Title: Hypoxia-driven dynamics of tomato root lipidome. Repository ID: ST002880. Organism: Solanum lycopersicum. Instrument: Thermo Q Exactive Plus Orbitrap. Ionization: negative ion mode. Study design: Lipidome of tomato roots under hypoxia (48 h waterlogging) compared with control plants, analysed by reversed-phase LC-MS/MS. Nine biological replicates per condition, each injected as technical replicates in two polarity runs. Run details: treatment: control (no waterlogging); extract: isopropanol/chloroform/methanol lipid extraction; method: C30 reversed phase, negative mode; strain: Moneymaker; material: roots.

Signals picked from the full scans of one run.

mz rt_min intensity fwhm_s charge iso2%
256.9061 10.02 7.8e4 25 - -
115.9234 10.02 6.6e4 27 - -
143.0701 10.02 6.4e4 281 - -
144.9281 10.02 5.5e4 24 - -
131.9143 10.03 2.0e5 14 1 -
113.0225 10.03 1.8e5 6 - -
160.9173 10.03 1.4e5 29 - -
190.9203 10.03 9.4e4 45 - -
101.9226 10.03 8.8e4 27 - -
119.9230 10.03 5.7e4 19 - -
200.8581 10.04 2.4e5 24 - -
213.9100 10.04 1.5e5 39 1 -
145.9255 10.04 1.2e5 29 - -
764.4870 10.06 3.6e5 7 1 15
160.9344 10.06 8.4e4 27 - -
618.4772 10.06 6.5e4 19 - -
112.9804 10.07 1.5e5 13 - -
257.9084 10.07 1.3e5 30 - -
130.9277 10.08 1.7e5 46 - -
117.9177 10.09 2.7e5 10 - -
100.9245 10.09 2.3e5 15 - -
114.9884 10.09 1.1e5 152 - -
117.9237 10.09 8.4e4 25 - -
824.5448 10.10 1.2e5 8 1 17
118.9228 10.12 4.4e5 7 - -
113.9248 10.13 4.2e5 9 - -
113.0228 10.13 1.7e5 2 - -
101.9399 10.13 1.0e5 34 - -
146.9265 10.13 1.0e5 28 - -
210.9158 10.13 8.5e4 27 - -
102.9304 10.13 6.7e4 22 - -
115.9595 10.13 6.0e4 10 - -
133.9223 10.13 3.9e5 35 - -
149.9357 10.13 3.8e5 38 1 -
920.5952 10.13 2.0e5 17 1 16
112.9874 10.13 1.6e5 30 - -
160.9781 10.13 1.1e5 46 - -
115.9151 10.13 5.8e4 15 - -
115.9227 10.13 5.8e4 18 - -
180.9724 10.17 6.0e4 30 - -
722.4767 10.19 2.3e5 11 1 14
115.8793 10.19 6.1e4 13 - -
158.9812 10.19 5.9e4 6 - -
134.9205 10.20 9.8e4 16 - -
117.9237 10.20 7.8e4 7 - -
113.0231 10.22 1.7e5 7 - -
112.9802 10.22 1.6e5 11 - -
752.5233 10.22 9.8e4 6 1 -
729.4711 10.22 8.7e4 8 1 -
144.9163 10.22 5.6e4 10 - -
118.9229 10.22 3.7e5 6 - -
101.9322 10.22 2.2e5 9 - -
112.9882 10.23 1.6e5 147 - -
336.8555 10.23 7.4e4 24 - -
115.9152 10.23 6.3e4 9 - -
131.9143 10.25 1.9e5 10 - -
117.9177 10.26 2.4e5 4 - -
652.4559 10.26 1.9e5 16 1 -
793.5114 10.26 6.0e4 12 - -
115.9236 10.27 6.1e4 8 - -
815.4985 10.28 2.9e5 7 1 16
112.9459 10.28 1.4e5 4 - -
841.5125 10.28 1.4e5 6 1 -
118.9227 10.29 2.8e5 3 - -
112.9802 10.29 1.5e5 9 - -
717.4713 10.29 1.5e5 9 1 -
696.4612 10.29 6.9e4 5 1 -
684.4610 10.30 1.8e5 15 1 15
113.0233 10.30 1.6e5 7 - -
744.5268 10.30 1.4e5 18 1 12
112.9444 10.30 1.1e5 2 - -
112.9808 10.30 9.9e4 6 - -
113.0227 10.31 1.6e5 3 - -
776.5531 10.31 1.6e5 15 1 13
248.9602 10.31 1.2e5 4 - -
158.9896 10.31 1.0e5 26 - -
594.4349 10.32 9.7e4 5 1 -
819.5015 10.34 1.2e5 5 1 16
526.4474 10.35 1.1e5 5 1 14
878.2160 10.37 2.6e5 9 1 45
794.4972 10.37 8.0e4 6 1 12
881.2126 10.41 6.5e4 9 - -
116.9197 10.42 2.5e5 2 - -
146.9223 10.43 1.1e5 14 1 -
887.5135 10.44 3.6e5 6 - -
889.5202 10.44 5.7e4 7 1 -
888.5169 10.46 1.9e5 6 - -
112.9802 10.48 7.5e4 13 - -
841.5128 10.49 1.5e5 6 - -
113.0231 10.49 8.8e4 6 - -
146.9223 10.55 1.1e5 11 - -
100.9321 10.56 3.8e5 3 - -
889.5202 10.57 5.7e4 5 1 -
834.5121 10.61 1.5e5 7 1 53
934.5066 10.61 1.4e5 7 - -
231.9312 10.63 1.7e5 20 - -
239.0592 10.63 1.3e5 6 - -
983.5946 10.64 4.5e5 7 1 20
933.5039 10.64 2.3e5 7 - -
313.0783 10.64 6.8e4 5 1 -
935.5090 10.64 6.1e4 6 1 -
112.9800 10.66 8.4e4 7 - -
117.9176 10.68 1.3e5 11 - -
798.5288 10.68 8.7e4 7 1 16
789.5149 10.68 5.4e4 5 1 -
739.4561 10.70 6.4e4 9 1 -
226.9780 10.71 1.6e5 6 - -
112.9450 10.71 9.9e4 7 - -
212.9102 10.72 3.1e5 18 - -
142.9277 10.72 2.0e5 13 - -
112.9802 10.72 1.2e5 9 - -
112.9874 10.72 1.1e5 11 - -
145.9224 10.73 4.5e5 22 - -
113.9875 10.73 3.4e5 20 - -
112.9461 10.73 1.0e5 5 - -
112.9804 10.74 1.0e5 11 - -
146.9221 10.76 1.1e5 13 - -
113.0226 10.76 9.8e4 4 - -
782.4982 10.79 6.4e4 12 - -
134.8933 10.79 2.0e5 9 - -
756.4819 10.80 2.1e5 11 1 12
113.9248 10.80 1.9e5 3 - -
836.4171 10.80 6.2e4 14 - -
136.8903 10.81 7.4e4 17 - -
142.9277 10.81 1.7e5 14 - -
765.5151 10.81 5.9e4 5 - -
134.8933 10.82 2.2e5 10 - -
741.5271 10.82 7.8e4 6 - -
600.4666 10.82 6.0e4 6 1 -
113.9248 10.84 1.9e5 3 - -
740.5260 10.84 1.6e5 6 - -
819.5015 10.84 1.4e5 7 1 17
149.9357 10.86 3.2e5 9 - -
113.0229 10.86 1.0e5 6 - -
710.4764 10.88 8.6e4 8 1 13
812.5450 10.89 1.6e5 19 1 13
112.9807 10.89 8.9e4 4 - -
112.9456 10.89 8.1e4 6 - -
112.9802 10.89 8.0e4 6 - -
369.3372 10.92 2.2e5 13 1 -
113.9248 10.92 1.9e5 3 - -
791.5308 10.92 9.4e4 6 1 -
885.4214 10.96 5.8e4 16 - -
698.4766 10.98 4.3e5 16 1 -
113.0230 10.99 8.9e4 4 - -
129.0544 10.99 8.9e4 246 - -
116.9195 11.03 4.1e5 4 - -
160.9727 11.03 2.0e5 28 - -
149.9356 11.05 3.5e5 14 - -
774.5289 11.05 3.0e5 9 - -
113.9875 11.05 2.2e5 9 - -
113.9248 11.06 2.4e5 9 - -
731.4869 11.06 1.6e5 7 1 16
113.0222 11.06 6.5e4 3 - -
769.5024 11.08 3.8e5 6 1 14
843.4120 11.09 8.9e4 7 - -
766.5026 11.10 3.1e5 7 1 13
829.5116 11.10 9.7e4 6 1 -
112.9805 11.11 8.4e4 6 - -
740.4873 11.12 1.1e5 7 1 -
130.9276 11.12 9.7e4 28 - -
133.9223 11.13 2.4e5 33 - -
117.9349 11.14 4.4e5 17 - -
112.9458 11.14 8.1e4 13 - -
487.3791 11.14 7.7e4 7 1 -
838.5603 11.15 3.9e5 7 1 -
113.9248 11.15 3.2e5 10 - -
145.9300 11.15 1.5e5 16 - -
121.0281 11.15 1.2e5 24 - -
112.9801 11.15 9.2e4 9 - -
112.9806 11.16 1.1e5 10 - -
449.3635 11.16 5.8e4 7 - -
840.5670 11.18 6.6e4 6 - -
142.9277 11.19 2.5e5 13 - -
160.9727 11.20 3.1e5 24 1 -
858.4673 11.21 9.5e4 18 1 42
871.5301 11.21 8.2e4 10 - -
159.9777 11.23 3.5e5 26 - -
748.5136 11.23 2.6e5 9 1 39
870.5252 11.23 1.1e5 15 - -
112.9448 11.27 7.8e4 4 - -
158.9086 11.27 5.9e4 4 - -
158.9811 11.27 6.1e4 7 - -
160.9781 11.28 1.2e5 27 1 -
112.9462 11.29 8.0e4 3 - -
158.9673 11.29 5.9e4 7 - -
101.9399 11.31 8.5e4 14 - -
160.9172 11.33 1.1e5 13 - -
117.9272 11.34 4.7e5 27 - -
113.9248 11.34 3.4e5 8 - -
724.4924 11.34 3.3e5 7 1 9
114.9326 11.34 2.1e5 26 - -
100.9244 11.34 2.0e5 21 - -
112.9449 11.34 1.6e5 6 - -
130.9276 11.34 1.4e5 14 - -
101.9226 11.34 7.1e4 13 - -
112.9894 11.34 6.4e4 13 - -
133.9223 11.35 3.0e5 19 - -
113.0227 11.35 1.7e5 6 - -
101.9322 11.36 2.2e5 22 - -
115.9152 11.36 5.7e4 11 - -
134.8933 11.37 2.1e5 12 - -
112.9808 11.37 1.5e5 12 - -
102.9305 11.37 5.4e4 13 - -
817.5139 11.38 2.5e5 9 1 18
112.9882 11.38 1.8e5 12 - -
131.9143 11.38 1.7e5 22 - -
200.8581 11.38 1.4e5 7 - -
114.9884 11.38 1.1e5 14 - -
158.9897 11.38 1.0e5 13 - -
199.8503 11.38 8.1e4 8 - -
115.8795 11.38 5.5e4 9 - -
705.4711 11.38 5.5e4 7 - -
682.4873 11.39 8.9e4 9 - -
194.0814 11.39 8.7e4 15 - -
728.4779 11.39 8.3e4 8 1 17
258.9006 11.40 3.8e5 8 - -
142.9277 11.40 3.5e5 13 - -
145.9300 11.40 2.5e5 12 - -
134.9205 11.40 8.8e4 25 - -
221.8782 11.40 6.8e4 18 - -
149.9357 11.40 3.9e5 20 - -
112.9462 11.40 1.4e5 4 - -
303.8983 11.40 1.4e5 7 1 -
130.9277 11.40 1.3e5 5 - -
173.9252 11.40 1.3e5 12 - -
213.9100 11.40 1.1e5 9 - -
257.9083 11.40 9.7e4 8 - -
259.9004 11.40 9.3e4 8 - -
342.8549 11.40 8.1e4 5 - -
118.9351 11.40 7.6e4 16 - -
218.8773 11.40 7.4e4 14 - -
190.9203 11.40 7.3e4 12 - -
162.8923 11.40 6.8e4 10 - -
160.9343 11.40 6.8e4 8 - -
210.9157 11.40 6.5e4 7 - -
127.0386 11.40 6.2e4 6 - -
336.8555 11.40 6.1e4 7 - -
118.9228 11.42 3.1e5 4 - -
750.5075 11.44 2.1e5 6 1 12
796.5125 11.44 2.0e5 6 1 22
770.4977 11.44 1.6e5 7 1 12
121.0281 11.44 1.4e5 29 - -
103.0386 11.44 1.1e5 214 - -
754.5393 11.44 6.2e4 7 1 -
248.9602 11.47 9.4e4 7 - -
112.9457 11.48 8.6e4 3 - -
116.9194 11.49 3.1e5 12 - -
146.9223 11.50 1.2e5 45 - -
112.9808 11.50 8.2e4 8 - -
113.0232 11.55 8.3e4 2 - -
693.4754 11.55 5.6e4 7 1 -
117.9349 11.56 1.2e5 4 - -
113.0229 11.57 8.4e4 2 - -
705.4716 11.57 6.0e4 6 1 -
889.5297 11.63 6.5e4 5 - -
766.5397 11.65 6.1e4 8 - -
830.5726 11.69 8.6e4 16 1 -
113.0229 11.76 6.9e4 6 - -
889.5294 11.76 6.6e4 7 1 20
985.6102 11.80 4.3e5 7 1 17
856.5251 11.80 7.0e4 6 1 19
959.5945 11.82 4.6e5 6 1 18
112.9448 11.83 6.0e4 3 - -
719.4871 11.84 1.7e5 18 1 12
578.4190 11.84 7.6e4 7 1 -
113.0238 11.84 6.7e4 4 - -
112.9454 11.86 8.2e4 7 - -
741.4715 11.87 1.1e5 17 - -
226.9779 11.87 5.9e4 13 - -
669.4502 11.88 3.8e5 15 - -
785.5168 11.89 1.3e5 7 1 6
113.0228 11.89 1.1e5 4 - -
840.5452 11.91 2.8e5 7 1 14
784.5133 11.91 2.7e5 7 - -
112.9800 11.91 8.5e4 11 - -
715.4559 11.91 7.0e4 15 1 -
112.9874 11.91 6.8e4 12 - -
814.5605 11.92 8.3e4 8 1 12
149.9357 11.93 3.1e5 24 - -
670.4536 11.93 1.7e5 14 1 -
113.9248 11.93 1.4e5 18 - -
130.9276 11.93 5.6e4 16 - -
886.5351 11.94 3.6e5 5 1 20
726.5500 11.94 1.2e5 7 1 -
112.9458 11.94 7.9e4 4 - -
742.4752 11.94 5.6e4 17 - -
758.4976 11.94 4.5e5 9 1 11
767.5313 11.94 1.4e5 7 1 15
112.9802 11.98 7.7e4 8 - -
116.9194 11.99 3.7e5 30 - -
117.9349 11.99 2.1e5 21 - -
113.0230 11.99 9.8e4 3 - -
130.9276 11.99 6.2e4 17 - -
429.3583 12.02 5.8e4 10 1 -
239.0592 12.04 6.7e4 6 - -
134.8933 12.05 1.7e5 9 - -
113.9248 12.06 1.3e5 11 - -
313.0783 12.06 1.1e5 7 1 -
146.9224 12.10 1.2e5 30 - -
212.9102 12.10 1.0e5 22 - -
134.8933 12.13 2.4e5 8 - -
117.9349 12.14 1.6e5 5 - -
136.8903 12.15 7.9e4 10 - -
561.5228 12.15 7.0e4 15 1 -
838.4335 12.15 6.8e4 12 1 19
707.4865 12.22 1.3e5 7 1 10
831.5298 12.22 1.1e5 7 1 -
760.5569 12.22 7.9e4 7 - -
845.4275 12.25 1.8e5 18 1 -
113.9248 12.27 1.3e5 6 - -
742.5021 12.29 3.5e5 8 1 -
598.5053 12.29 2.7e5 7 1 10
843.5291 12.29 6.0e4 6 1 -
112.9800 12.31 7.5e4 15 - -
405.3372 12.33 4.1e5 9 1 5
113.9248 12.33 1.6e5 4 - -
595.4214 12.33 1.6e5 7 1 9
113.0227 12.33 1.3e5 7 - -
666.4924 12.33 8.1e4 7 - -
753.5415 12.34 4.1e5 9 1 11
149.9356 12.34 3.2e5 10 - -
146.9222 12.34 1.1e5 12 - -
112.9801 12.34 9.5e4 7 - -
100.9244 12.34 8.5e4 16 - -
710.4664 12.36 1.2e5 7 - -
664.4770 12.38 1.9e5 5 1 -
596.4894 12.39 1.7e5 14 1 -
142.9277 12.39 1.1e5 41 - -
711.4694 12.39 6.9e4 6 - -
756.5192 12.40 6.5e4 8 1 -
112.9446 12.41 8.0e4 3 - -
835.5581 12.41 7.7e4 11 1 -
771.5181 12.43 1.4e5 13 - -
231.9312 12.44 1.6e5 63 - -
112.9802 12.47 9.8e4 12 - -
146.9223 12.49 1.1e5 31 - -
756.5632 12.49 1.1e5 6 1 15
973.6103 12.50 3.0e5 7 1 17
142.9277 12.50 1.6e5 7 - -
112.9459 12.50 1.1e5 10 - -
113.0218 12.50 6.2e4 6 - -
859.5340 12.52 4.0e5 7 1 20
113.0228 12.52 1.5e5 15 - -
112.9804 12.55 1.2e5 10 - -
116.9195 12.56 3.9e5 3 - -
776.5447 12.57 1.6e5 12 1 -
113.9248 12.58 2.1e5 15 - -
112.9882 12.58 1.5e5 22 - -
112.9445 12.58 1.2e5 2 - -
112.9874 12.58 1.1e5 19 - -
158.9897 12.58 7.8e4 12 - -
798.5283 12.58 6.9e4 8 1 -
131.9143 12.61 9.2e4 21 - -
786.5734 12.63 1.1e5 9 1 20
873.5496 12.63 7.3e4 8 1 16
781.5474 12.63 5.8e4 7 1 -
121.0281 12.65 1.2e5 30 1 -
130.9276 12.65 8.4e4 28 - -
200.8581 12.65 7.1e4 11 - -
117.9349 12.67 3.9e5 24 - -
189.9202 12.67 3.8e5 19 - -
772.5133 12.67 3.5e5 10 1 11
156.9799 12.67 3.5e5 21 - -
133.9223 12.67 2.3e5 19 1 -
113.9248 12.67 2.2e5 5 - -
118.9228 12.67 1.6e5 18 - -
114.9326 12.67 1.5e5 20 - -
100.9245 12.67 1.5e5 16 - -
117.9176 12.67 1.5e5 20 - -
739.5404 12.67 1.4e5 7 - -
764.5231 12.67 1.4e5 12 1 17
101.9322 12.67 1.3e5 19 - -
131.9143 12.67 1.1e5 8 - -
114.9884 12.67 1.0e5 21 - -
113.9875 12.69 4.6e5 31 - -
226.9780 12.69 3.1e5 14 1 -
160.9727 12.69 2.0e5 19 - -
112.9801 12.69 1.6e5 15 - -
112.9457 12.69 1.4e5 4 - -
145.9300 12.69 1.3e5 17 - -
220.8769 12.69 1.2e5 37 - -
160.9172 12.69 8.3e4 20 - -
136.8903 12.69 5.9e4 11 - -
259.9006 12.69 5.5e4 8 - -
145.9255 12.69 5.5e4 19 - -
258.9006 12.70 2.2e5 11 - -
142.9277 12.70 2.0e5 13 - -
134.8933 12.70 2.0e5 19 - -
683.4656 12.70 1.6e5 14 1 13
219.8780 12.70 9.7e4 50 - -
221.8782 12.70 7.0e4 33 - -
173.9252 12.70 6.7e4 28 - -
213.9100 12.70 5.8e4 15 - -
793.5141 12.72 2.2e5 8 1 16
118.9255 12.72 7.7e4 21 - -
222.8776 12.73 1.6e5 50 - -
218.8773 12.73 6.2e4 36 - -
784.5134 12.74 2.6e5 8 1 -
113.0229 12.74 1.7e5 15 - -
